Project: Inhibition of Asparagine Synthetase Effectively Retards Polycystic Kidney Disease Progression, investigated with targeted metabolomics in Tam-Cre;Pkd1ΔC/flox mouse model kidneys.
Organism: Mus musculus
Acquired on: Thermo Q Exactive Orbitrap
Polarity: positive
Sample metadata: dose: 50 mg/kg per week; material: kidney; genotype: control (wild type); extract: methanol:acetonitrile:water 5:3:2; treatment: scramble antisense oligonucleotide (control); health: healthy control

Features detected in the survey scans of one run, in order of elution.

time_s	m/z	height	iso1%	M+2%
134	444.368	5.2e5	28	-
134	242.284	4.7e5	-	-
134	409.724	1.4e5	-	-
134	408.332	9.1e4	-	-
134	302.233	8.3e4	-	-
134	327.214	8.1e4	-	-
134	219.095	3.5e5	-	-
134	209.154	1.4e5	-	-
134	412.327	1.3e5	-	-
134	329.230	9.5e4	-	-
134	307.188	9.0e4	-	-
134	307.248	8.5e4	-	-
135	101.035	8.9e5	-	-
135	115.050	4.0e5	-	-
135	125.071	1.8e5	-	-
135	72.044	1.6e5	-	-
135	368.301	9.1e4	-	-
135	124.051	8.9e4	-	-
135	110.071	1.4e6	-	-
135	101.071	9.5e5	-	-
135	593.442	2.0e5	68	-
135	772.528	1.8e5	53	-
135	319.227	9.3e4	-	-
135	324.274	9.3e4	-	-
135	84.056	9.2e4	-	-
135	674.505	8.4e4	-	-
135	299.258	2.6e5	19	-
135	742.539	2.4e5	-	-
135	290.610	2.0e5	-	-
135	788.523	1.8e5	-	-
135	205.017	1.5e5	-	-
135	281.247	1.4e5	-	-
135	548.275	1.1e5	-	-
135	243.288	1.0e5	-	-
135	100.086	8.9e4	-	-
136	740.523	1.5e6	47	-
136	790.538	1.3e6	-	-
136	167.070	1.2e6	8	-
136	193.122	3.6e5	-	-
136	274.184	2.5e5	-	-
136	716.523	2.3e5	49	-
136	422.732	1.5e5	59	-
136	104.107	1.1e5	-	-
136	476.373	5.0e5	33	-
136	402.358	4.7e5	28	-
136	411.740	2.1e5	58	-
136	653.406	1.5e5	68	-
136	279.159	1.3e5	-	-
136	675.419	8.8e4	-	-
136	154.990	8.2e5	6	-
136	182.009	7.6e5	-	-
136	199.169	1.0e5	-	-
136	770.605	8.0e4	-	-
136	114.066	7.8e4	-	-
136	244.227	7.3e5	12	-
136	95.061	5.3e5	-	-
136	125.090	3.4e5	-	-
136	100.040	3.0e5	-	-
136	88.076	2.7e5	-	-
136	206.096	2.0e5	-	-
136	87.055	1.8e5	-	-
136	397.725	1.6e5	48	-
136	68.049	9.3e4	-	-
136	181.108	8.5e4	-	-
136	71.060	8.3e4	-	-
136	86.060	8.1e4	-	-
137	609.379	4.6e5	62	-
137	589.844	2.9e5	70	-
137	631.393	2.7e5	78	-
137	611.857	2.0e5	57	-
137	111.522	1.9e5	-	-
137	408.293	1.5e5	-	-
137	197.103	1.1e5	-	-
137	470.384	1.0e5	-	-
137	112.520	1.0e5	-	-
137	515.366	9.8e4	-	-
137	854.570	8.7e4	-	-
137	424.363	7.7e4	-	-
137	111.020	1.8e6	-	-
137	587.366	5.6e5	66	-
137	493.353	1.5e5	38	-
137	382.316	1.5e5	-	-
137	743.543	1.2e5	-	-
137	573.907	8.3e4	-	-
137	473.818	7.9e4	-	-
137	75.100	7.7e4	-	-
137	565.353	6.2e5	59	-
137	567.831	3.3e5	71	-
137	174.128	2.9e5	-	-
137	471.340	2.3e5	35	-
137	338.290	2.0e5	-	-
137	343.245	1.8e5	-	-
137	321.263	1.2e5	-	-
137	543.340	7.5e5	57	-
137	545.818	3.2e5	64	-
137	449.327	1.6e5	48	-
137	546.355	8.8e4	-	-
137	652.441	8.1e4	-	-
138	97.076	1.1e6	-	-
138	521.327	7.7e5	53	-
138	571.429	1.7e5	71	-
138	142.098	1.6e5	-	-
138	429.792	1.5e5	-	-
138	255.232	1.1e5	-	-
138	169.145	8.7e4	-	-
138	108.056	7.6e4	-	-
138	89.507	1.6e6	-	-
138	523.805	3.7e5	52	-
138	466.329	1.3e5	-	-
138	90.008	9.9e4	-	-
138	736.448	9.8e4	-	-
138	451.805	9.6e4	-	-
138	427.314	8.0e4	-	-
138	268.300	6.6e5	20	-
138	499.314	4.4e5	49	-
138	501.792	3.1e5	-	-
138	539.366	2.6e5	49	-
138	480.317	1.6e5	-	-
138	648.395	1.6e5	-	-
138	482.794	1.5e5	-	-
138	479.778	1.4e5	-	-
138	604.369	1.2e5	-	-
138	558.421	9.5e4	-	-
138	653.351	8.4e4	-	-
138	609.325	8.2e4	-	-
138	517.353	3.9e5	57	-
138	936.568	1.9e5	53	-
138	519.831	1.6e5	78	-
138	104.107	1.3e5	-	-
138	560.343	1.0e5	-	-
139	126.103	1.1e6	-	-
139	495.340	9.7e5	56	-
139	111.092	8.3e5	-	-
139	497.818	5.0e5	60	-
139	892.542	3.7e5	53	-
139	103.087	1.8e5	-	-
139	91.054	1.6e5	-	-
139	111.522	1.5e5	-	-
139	854.547	1.5e5	50	-
139	897.498	1.3e5	-	-
139	692.422	1.2e5	-	-
139	514.395	1.1e5	-	-
139	565.298	1.0e5	-	-
139	335.341	9.4e4	-	-
139	136.062	7.9e4	-	-
139	898.574	7.7e4	-	-
139	111.020	1.6e6	-	-
139	473.327	1.2e6	54	-
139	475.805	8.2e5	47	-
139	766.495	7.5e5	36	-
139	767.542	5.2e5	-	-
139	810.522	4.4e5	35	14
139	848.516	4.1e5	49	-
139	432.199	3.1e5	-	-
139	928.621	2.8e5	-	-
139	771.450	2.7e5	46	-
139	660.490	2.4e5	36	-
139	704.516	2.2e5	-	-
139	470.369	1.6e5	-	-
139	278.610	1.6e5	-	-
139	815.477	1.5e5	-	-
139	524.275	1.4e5	-	-
139	549.917	1.2e5	-	-
139	748.543	1.1e5	-	-
139	290.609	7.8e4	-	-
139	722.469	9.4e5	45	13
139	804.489	3.9e5	61	-
139	271.227	9.1e4	-	-
140	453.792	8.4e5	52	-
140	884.594	5.8e5	54	-
140	451.314	5.3e5	47	-
140	727.424	3.2e5	37	-
140	456.269	1.6e5	-	-
140	115.087	1.5e5	-	-
140	889.550	1.2e5	-	-
140	387.272	9.2e4	-	-
140	809.445	8.5e4	-	-
140	110.071	1.6e6	6	-
140	678.442	1.3e6	37	11
140	97.076	9.1e5	-	-
140	760.463	4.9e5	44	-
140	683.398	4.9e5	41	-
140	209.154	2.3e5	-	-
140	728.229	1.4e5	-	-
140	243.135	1.3e5	-	-
140	70.491	9.2e4	-	-
140	840.568	1.5e6	53	13
140	526.293	1.2e6	31	8
140	639.372	7.5e5	41	-
140	845.524	4.2e5	52	-
140	616.463	2.7e5	50	-
140	445.120	2.4e5	26	-
140	549.416	2.0e5	-	-
140	523.267	1.8e5	-	-
140	65.599	1.4e5	-	-
140	431.778	1.3e5	-	-
140	434.256	1.3e5	-	-
140	729.230	1.2e5	-	-
140	621.419	8.2e4	-	-
140	551.319	1.7e6	25	-
140	419.240	1.6e6	24	-
140	414.285	1.3e6	22	-
140	595.345	1.3e6	31	6
140	801.497	1.2e6	45	-
140	766.539	1.0e6	-	-
140	707.169	9.6e5	58	38
140	267.172	5.9e5	-	-
140	672.411	4.9e5	32	-
140	716.437	4.9e5	51	-
140	572.437	3.9e5	31	-
140	370.259	3.8e5	-	-
140	667.177	3.6e5	60	39
140	375.214	3.2e5	-	-
140	730.245	2.5e5	64	49
140	817.471	2.4e5	-	-
140	486.342	2.1e5	-	-
140	78.024	2.0e5	-	-
140	530.369	2.0e5	-	-
140	385.346	1.6e5	-	-
140	567.293	1.4e5	-	-
140	721.393	1.3e5	-	-
140	792.552	1.3e5	-	-
140	299.219	1.3e5	-	-
140	442.316	1.3e5	-	-
140	551.893	1.1e5	-	-
140	574.396	1.1e5	-	-
140	223.064	1.1e5	-	-
140	479.241	1.0e5	-	-
140	618.421	9.9e4	-	-
140	371.101	9.2e4	-	-
140	548.275	9.2e4	-	-
141	757.471	1.8e6	36	10
141	528.411	3.8e5	25	-
141	83.613	3.3e5	-	-
141	773.445	3.3e5	47	-
141	235.169	3.1e5	-	-
141	554.288	3.0e5	37	-
141	789.526	1.1e5	-	-
141	778.538	8.8e4	-	-
141	729.419	4.8e5	44	-
141	484.384	3.4e5	21	-
141	628.385	2.8e5	-	-
141	78.833	2.3e5	-	-
141	300.290	1.3e5	-	-
141	529.880	1.1e5	-	-
141	723.143	9.4e4	62	-
141	638.403	8.7e4	-	-
141	489.340	7.9e4	-	-
141	715.815	7.8e4	127	-
141	78.722	5.5e5	-	-
141	200.201	2.3e5	-	-
141	736.521	2.1e5	-	-
141	79.272	1.2e5	-	-
141	691.463	1.1e5	-	-
141	73.830	8.9e5	-	-
141	440.358	8.4e5	20	-
141	162.104	4.4e5	-	-
141	73.941	3.4e5	-	-
141	198.185	3.0e5	-	-
141	647.437	1.9e5	-	-
141	74.380	1.8e5	-	-
141	686.463	8.0e4	-	-
142	685.393	5.7e5	36	-
142	417.345	3.4e5	-	-
142	445.314	3.1e5	26	-
142	692.495	2.6e5	49	-
142	424.363	2.4e5	33	-
142	657.447	1.1e5	61	-
142	701.139	8.1e4	126	-
142	641.366	7.4e5	44	-
142	648.468	5.6e5	36	-
142	69.049	4.9e5	-	-
142	603.410	3.9e5	-	-
142	379.305	3.6e5	-	-
142	69.488	3.1e5	-	-
142	378.321	3.0e5	-	-
142	365.136	1.3e5	-	-
142	688.116	1.1e5	-	-
142	672.123	9.6e4	79	-
142	658.765	8.3e4	-	-
142	422.347	8.0e4	-	-
142	90.008	7.8e4	-	-
142	380.337	1.2e6	26	-
142	452.373	1.1e6	29	-
142	597.340	1.1e6	29	-
142	101.035	8.3e5	-	-
142	604.442	7.8e5	33	-
142	74.060	6.5e5	-	-
142	336.311	4.2e5	-	-
142	86.080	3.0e5	-	-
142	117.066	1.9e5	-	-
142	527.403	1.8e5	-	-
142	602.426	1.7e5	-	-
142	410.732	1.1e5	71	-
142	144.103	1.0e5	-	-
142	530.382	7.7e4	-	-
143	308.280	1.6e6	20	-
143	291.253	1.5e6	17	-
143	559.384	5.0e5	25	-
143	373.235	1.5e5	-	-
143	657.113	1.3e5	-	-
143	613.420	1.1e5	-	-
143	673.439	1.0e5	96	-
143	560.416	1.4e6	35	-
143	553.314	1.1e6	29	-
143	122.071	7.4e5	-	-
143	515.358	7.3e5	28	-
143	149.082	3.7e5	-	-
143	115.050	3.4e5	-	-
143	76.039	2.6e5	-	-
143	334.295	2.3e5	-	-
143	72.081	1.9e5	-	-
143	67.042	1.4e5	-	-
143	154.134	1.2e5	-	-
143	659.099	1.0e5	-	-
143	123.079	1.5e6	-	-
143	163.098	1.3e6	-	-
143	470.348	1.2e6	-	-
143	514.374	9.3e5	-	-
143	471.332	8.8e5	28	-
143	509.288	8.5e5	25	-
143	421.234	8.0e5	21	-
143	95.061	7.2e5	-	-
143	96.068	5.8e5	-	-
143	136.087	5.1e5	-	-
143	155.129	4.5e5	-	-
143	558.400	4.0e5	-	-
143	138.103	3.6e5	-	-
143	167.129	3.3e5	-	-
143	107.061	3.1e5	-	-
143	84.081	3.0e5	-	-
143	125.071	2.9e5	-	-
143	121.064	2.6e5	-	-
143	135.079	2.6e5	-	-
143	108.068	2.5e5	-	-
143	109.076	2.4e5	-	-
143	82.053	2.4e5	-	-
143	169.145	2.2e5	-	-
143	372.347	2.1e5	-	-
143	120.056	2.0e5	-	-
143	154.097	2.0e5	-	-
143	190.109	1.9e5	-	-
143	221.154	1.8e5	-	-
143	179.129	1.8e5	-	-
143	194.140	1.8e5	-	-
143	175.098	1.8e5	-	-
143	141.085	1.6e5	-	-
143	148.087	1.6e5	-	-
143	150.103	1.5e5	-	-
143	180.124	1.4e5	-	-
143	200.093	1.2e5	-	-
143	141.066	1.2e5	-	-
143	137.082	1.2e5	-	-
143	108.056	1.2e5	-	-
143	112.063	1.1e5	-	-
143	527.904	1.1e5	-	-
143	84.056	1.0e5	-	-
143	642.437	1.0e5	-	-
143	71.060	1.0e5	-	-
143	125.083	8.1e4	-	-
143	86.097	8.0e4	-	-
143	178.134	7.9e4	-	-
143	427.305	9.8e5	24	-
143	465.261	6.1e5	31	-
143	160.112	2.2e5	-	-
143	111.522	9.9e4	-	-
144	428.337	1.9e6	25	-
144	383.279	1.7e6	20	-
144	426.321	9.4e5	-	-
144	202.109	2.7e5	-	-
144	96.056	2.6e5	-	-
144	100.063	2.5e5	-	-
144	72.044	1.8e5	-	-
144	152.082	1.8e5	-	-
144	174.090	1.6e5	-	-
144	240.166	1.6e5	-	-
144	149.095	1.2e5	-	-
144	68.049	1.2e5	-	-
144	126.066	1.0e5	-	-
144	147.067	1.0e5	-	-
144	165.077	9.7e4	-	-
144	134.071	9.6e4	-	-
144	86.060	9.2e4	-	-
144	87.092	1.4e6	-	-
144	384.311	1.0e6	22	-
144	382.295	6.0e5	23	-
144	227.128	4.2e5	-	-
144	377.209	3.2e5	-	-
144	177.113	2.0e5	-	-
144	160.074	1.8e5	-	-
144	339.253	1.5e5	-	-
144	568.387	1.4e5	-	-
144	628.096	1.3e5	-	-
144	507.867	1.2e5	-	-
144	598.746	1.2e5	-	-
144	164.101	1.1e5	-	-
144	188.093	1.1e5	-	-
144	683.424	1.0e5	-	-
144	162.090	9.0e4	-	-
144	615.073	8.8e4	-	-
